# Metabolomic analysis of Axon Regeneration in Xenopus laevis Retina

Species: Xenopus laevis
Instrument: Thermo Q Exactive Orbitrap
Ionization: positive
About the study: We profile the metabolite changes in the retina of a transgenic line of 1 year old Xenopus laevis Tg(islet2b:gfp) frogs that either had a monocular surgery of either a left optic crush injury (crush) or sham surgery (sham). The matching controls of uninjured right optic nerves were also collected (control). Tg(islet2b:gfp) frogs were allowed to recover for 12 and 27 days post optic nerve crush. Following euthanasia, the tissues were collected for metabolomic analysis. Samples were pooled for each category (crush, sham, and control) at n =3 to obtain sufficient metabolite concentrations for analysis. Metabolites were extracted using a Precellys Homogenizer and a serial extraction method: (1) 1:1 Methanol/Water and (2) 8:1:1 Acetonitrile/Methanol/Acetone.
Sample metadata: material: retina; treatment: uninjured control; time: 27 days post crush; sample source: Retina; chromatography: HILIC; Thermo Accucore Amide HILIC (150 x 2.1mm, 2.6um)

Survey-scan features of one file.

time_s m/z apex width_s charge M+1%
78 318.2913 2.1e6 7 - -
78 179.0633 1.9e6 4 1 8
78 263.0882 1.6e6 7 1 21
78 233.2007 1.5e6 7 - -
78 195.1223 1.5e6 4 - -
78 454.3725 1.4e6 8 - -
78 346.3095 1.2e6 7 1 26
78 394.3516 1.2e6 4 - -
78 240.1798 1.1e6 6 1 12
78 173.1070 1.1e6 4 - -
78 299.1204 1.1e6 4 - -
78 337.1454 1.0e6 7 1 25
78 440.3569 1.0e6 8 - -
78 139.1227 9.9e5 7 - -
78 273.1665 9.6e5 7 - -
78 144.9819 9.6e5 6 - -
78 219.0945 9.6e5 4 - -
78 512.4144 9.4e5 8 - -
78 570.4560 8.8e5 8 - -
78 366.3204 8.8e5 4 - -
78 484.3830 8.7e5 8 - -
78 542.4248 8.6e5 8 1 34
78 141.1383 8.3e5 4 - -
78 318.2783 8.2e5 7 - -
78 396.3309 8.1e5 7 - -
78 268.2111 7.8e5 7 - -
78 277.1133 7.6e5 7 - -
78 118.0863 7.4e5 7 - -
78 867.5236 7.4e5 7 1 68
78 277.1042 7.1e5 7 - -
78 393.2083 6.9e5 4 - -
78 443.3331 6.7e5 6 - -
78 348.3251 6.7e5 4 - -
78 327.0723 6.7e5 4 - -
78 432.2369 6.6e5 7 1 29
78 326.3772 6.4e5 7 1 29
78 296.2939 6.2e5 7 - -
78 415.3019 6.1e5 4 1 22
78 680.4785 6.0e5 7 1 34
78 398.2404 5.9e5 7 - -
78 352.3047 5.8e5 8 - -
78 459.3279 5.8e5 7 1 26
78 365.1563 5.7e5 7 - -
78 164.0397 5.6e5 4 - -
78 321.1301 5.6e5 7 - -
78 312.2888 5.4e5 7 - -
78 270.2784 5.4e5 4 - -
78 399.2495 5.4e5 4 - -
78 132.0030 5.4e5 4 - -
78 429.3175 5.4e5 6 - -
78 342.1008 5.2e5 7 - -
78 146.9800 5.2e5 4 - -
78 132.1017 5.1e5 7 - -
78 118.1227 5.1e5 4 - -
78 487.3592 5.0e5 6 - -
78 493.3123 4.8e5 7 - -
78 208.1175 4.7e5 4 - -
78 572.4352 4.7e5 8 - -
78 429.3715 4.6e5 7 - -
78 597.3383 4.6e5 7 - -
78 401.2863 4.5e5 7 - -
78 69.0453 4.5e5 4 - -
78 409.1823 4.5e5 7 - -
78 445.3122 4.4e5 4 - -
78 204.0586 4.4e5 4 - -
78 153.1383 4.3e5 7 - -
78 314.2163 4.2e5 8 - -
78 527.2733 4.1e5 7 - -
78 173.0781 4.1e5 4 - -
78 630.4771 4.1e5 4 - -
78 473.3434 4.1e5 7 - -
78 399.3070 4.1e5 7 - -
78 437.2345 3.9e5 7 - -
78 587.2731 3.9e5 7 - -
78 453.1661 3.7e5 5 - -
78 449.2861 3.7e5 7 - -
78 116.1070 3.7e5 7 - -
78 631.2993 3.7e5 7 - -
78 659.5814 3.7e5 7 1 42
78 461.2714 3.6e5 4 - -
78 537.3384 3.6e5 7 - -
78 411.1609 3.6e5 7 - -
78 206.0784 3.6e5 4 - -
78 458.1437 3.4e5 7 - -
78 371.2758 3.4e5 7 - -
78 209.0738 3.3e5 4 - -
78 331.2082 3.3e5 7 - -
78 302.2835 3.3e5 5 - -
78 245.1101 3.1e5 5 - -
78 233.0780 3.1e5 8 - -
78 655.3993 3.1e5 8 - -
78 215.1250 3.0e5 8 - -
78 543.2472 2.9e5 7 - -
78 358.2424 2.9e5 8 - -
78 330.3145 2.8e5 9 - -
78 270.3147 2.8e5 7 - -
78 434.3113 2.8e5 4 - -
78 581.3643 2.8e5 8 - -
78 495.0890 2.8e5 8 - -
78 571.2994 2.7e5 7 - -
78 444.3070 2.7e5 8 - -
78 425.3653 2.7e5 4 - -
78 326.2528 2.7e5 4 - -
78 531.3854 2.6e5 4 - -
78 221.0737 2.6e5 4 - -
78 437.1923 2.6e5 5 - -
78 405.2600 2.6e5 6 - -
78 503.3539 2.6e5 7 - -
78 414.2141 2.5e5 6 - -
78 206.0760 2.5e5 14 - -
78 497.2346 2.5e5 5 - -
78 231.1267 2.4e5 4 - -
78 719.3514 2.4e5 7 - -
78 503.3329 2.4e5 7 - -
78 469.3916 2.4e5 7 - -
78 91.0543 2.4e5 7 - -
78 540.3729 2.3e5 5 - -
78 385.2913 2.3e5 7 - -
78 477.3086 2.3e5 7 - -
78 549.3386 2.2e5 6 - -
78 319.1719 2.2e5 7 - -
78 357.2602 2.2e5 7 - -
78 277.0821 2.2e5 8 - -
78 481.2606 2.2e5 8 - -
78 228.2317 2.2e5 8 - -
78 336.3100 2.2e5 8 - -
78 526.3571 2.2e5 7 - -
78 563.3541 2.1e5 6 - -
78 386.2737 2.1e5 8 - -
78 475.3018 2.1e5 8 - -
78 557.4437 2.1e5 4 - -
78 322.2943 2.1e5 8 - -
78 721.5045 2.0e5 5 1 55
78 367.1035 2.0e5 8 - -
78 272.2940 2.0e5 6 - -
78 431.2756 2.0e5 3 - -
78 376.2578 2.0e5 8 - -
78 489.3178 1.9e5 6 - -
78 155.1442 1.9e5 6 - -
78 473.2633 1.9e5 8 - -
78 505.3123 1.9e5 6 - -
78 213.1380 1.9e5 7 - -
78 333.1875 1.9e5 12 - -
78 479.3578 1.8e5 6 - -
78 308.0270 1.8e5 4 - -
78 489.3383 1.7e5 8 - -
78 810.4851 1.7e5 4 - -
78 659.3511 1.6e5 8 - -
78 377.2134 1.6e5 8 - -
78 249.1049 1.6e5 12 - -
78 660.4876 1.6e5 4 - -
78 315.3078 1.5e5 5 - -
78 381.3395 1.4e5 7 - -
78 163.0318 1.3e5 8 - -
78 703.3773 1.3e5 6 - -
80 354.2840 1.4e5 8 - -
80 533.3436 1.3e5 7 - -
81 305.1562 1.7e6 7 1 11
81 349.1823 7.5e5 7 - -
81 314.3044 5.6e5 7 - -
81 301.3286 5.1e5 8 - -
81 284.3222 4.5e5 6 - -
81 553.3122 3.4e5 7 - -
81 641.3644 3.4e5 8 - -
81 374.3407 2.8e5 8 - -
81 453.2082 2.7e5 8 - -
81 675.3252 2.4e5 6 - -
82 324.1502 2.4e6 4 1 19
82 388.2529 2.4e6 4 1 19
82 421.3161 2.4e6 8 1 25
82 432.2791 2.1e6 4 1 15
82 212.1487 1.9e6 3 - -
82 284.2060 1.8e6 4 1 14
82 532.3828 1.8e6 4 1 44
82 488.3567 1.7e6 4 1 25
82 482.4038 1.7e6 4 1 29
82 566.3438 1.6e6 4 1 36
82 353.1443 1.6e6 8 1 35
82 576.4089 1.6e6 4 1 33
82 620.4351 1.6e6 4 1 21
82 610.3700 1.6e6 4 1 43
82 125.1072 1.5e6 3 - -
82 81.0452 1.5e6 4 - -
82 460.2679 1.4e6 4 - -
82 438.3777 1.4e6 4 1 26
82 75.1003 1.3e6 4 - -
82 328.2320 1.3e6 4 1 24
82 526.4299 1.3e6 4 1 27
82 498.3986 1.3e6 8 - -
82 410.3464 1.2e6 4 1 22
82 123.0790 1.2e6 4 - -
82 708.5094 1.2e6 4 1 38
82 522.3178 1.2e6 4 1 31
82 476.3052 1.1e6 4 - -
82 654.3960 1.1e6 4 - -
82 352.1815 1.1e6 8 1 31
82 468.3883 1.0e6 8 - -
82 102.1279 1.0e6 4 - -
82 424.3619 1.0e6 4 - -
82 95.0607 9.7e5 4 - -
